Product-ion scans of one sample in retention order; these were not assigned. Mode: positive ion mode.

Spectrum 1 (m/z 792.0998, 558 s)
productMz = { 144.962,216.981,234.996,282.104,366.197,385.170,403.177,450.289,450.786,451.291,452.283,534.385,534.883,535.386,536.384,599.363,731.388,732.388 };
int = { 14,27,19,23,53,72,29,53,21,24,14,100,46,47,14,15,28,23 };

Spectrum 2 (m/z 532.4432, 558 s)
productMz = { 143.016,144.961,146.956,162.976,175.008,198.972,216.984,217.987,218.974,234.990,236.003,385.170,386.180,387.175,395.011,403.180,404.184,422.195 };
int = { 27,38,16,24,14,13,100,14,14,81,15,97,43,15,14,58,22,12 };

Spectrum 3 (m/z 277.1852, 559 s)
productMz = { 92.898,110.972,126.828,126.954,128.980,141.975,144.960,156.910,162.973,170.932,176.941,186.914,198.961,214.918,216.984,223.133,234.974,235.002 };
int = { 24,73,24,100,26,22,49,29,23,25,22,23,42,29,34,28,23,37 };

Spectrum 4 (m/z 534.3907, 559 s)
productMz = { 110.973,143.016,144.961,162.972,168.958,188.153,198.014,198.970,199.971,200.969,216.982,218.001,232.927,234.992,385.168,386.174,403.181,404.180 };
int = { 21,21,20,37,11,12,11,26,12,12,100,14,12,64,85,25,61,24 };

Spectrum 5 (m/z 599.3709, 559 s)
productMz = { 110.973,144.959,162.971,180.983,198.975,214.918,216.983,234.994,235.994,236.986,253.002,261.169,385.166,386.179,387.158,403.178,405.179,599.362 };
int = { 9,24,9,9,29,10,100,54,13,10,13,9,92,24,9,26,16,31 };

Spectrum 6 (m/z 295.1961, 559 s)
productMz = { 82.011,110.972,126.951,128.946,140.914,144.962,158.924,162.972,176.932,186.925,198.971,208.924,216.982,226.883,234.995,237.038,243.162,253.007 };
int = { 16,39,49,16,43,100,53,70,24,25,33,17,42,15,46,19,23,26 };

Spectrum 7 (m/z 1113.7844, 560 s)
productMz = { 68.023,109.899,232.929,234.991,318.747,331.103,385.169,386.176,387.176,403.186,404.159,554.402,599.361,600.358,600.431,601.366,603.371,604.359 };
int = { 5,4,5,10,4,4,38,13,4,12,5,4,100,19,5,11,7,6 };

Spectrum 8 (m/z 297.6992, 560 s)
productMz = { 110.976,126.951,128.947,128.983,135.072,144.961,145.966,146.956,158.929,162.972,164.969,180.980,198.974,198.994,201.003,214.911,216.983,234.994 };
int = { 47,97,48,21,16,100,22,16,35,16,17,15,60,20,21,20,80,56 };

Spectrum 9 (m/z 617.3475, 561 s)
productMz = { 143.006,162.936,170.940,178.950,180.940,216.994,219.064,240.960,241.966,307.017,344.879,347.132,366.692,385.165,409.125,489.761,577.336,579.355 };
int = { 36,38,31,32,31,44,35,100,38,37,31,69,30,41,32,33,64,30 };

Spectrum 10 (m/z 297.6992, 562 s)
productMz = { 112.918,126.952,133.102,140.915,144.961,155.994,158.925,162.971,178.975,180.988,185.121,198.975,216.984,234.990,243.116,243.158,253.004,272.897 };
int = { 31,61,32,95,100,31,78,31,30,44,30,56,99,64,31,40,64,31 };

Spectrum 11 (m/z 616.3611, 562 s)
productMz = { 160.932,168.936,197.914,198.962,216.979,217.985,232.925,234.989,240.959,329.137,337.263,350.848,385.170,405.183,409.132,474.335,577.362,579.344 };
int = { 30,41,34,56,43,34,80,30,100,46,31,40,40,34,38,30,37,39 };

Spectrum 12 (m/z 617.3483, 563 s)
productMz = { 160.938,178.947,180.985,216.986,232.959,240.956,242.962,250.933,250.961,350.885,355.272,385.171,409.161,411.143,478.741,537.387,559.782,578.178 };
int = { 31,49,35,36,38,74,100,33,31,32,37,34,32,48,32,49,34,31 };

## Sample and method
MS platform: maXis
Preparation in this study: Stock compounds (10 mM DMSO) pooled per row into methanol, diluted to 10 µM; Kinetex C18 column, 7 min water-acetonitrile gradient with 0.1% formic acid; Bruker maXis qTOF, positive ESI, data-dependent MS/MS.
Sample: extract: methanol; run type: standard; dose: 10 µM
Project: NIH Pharmacologically Active Library
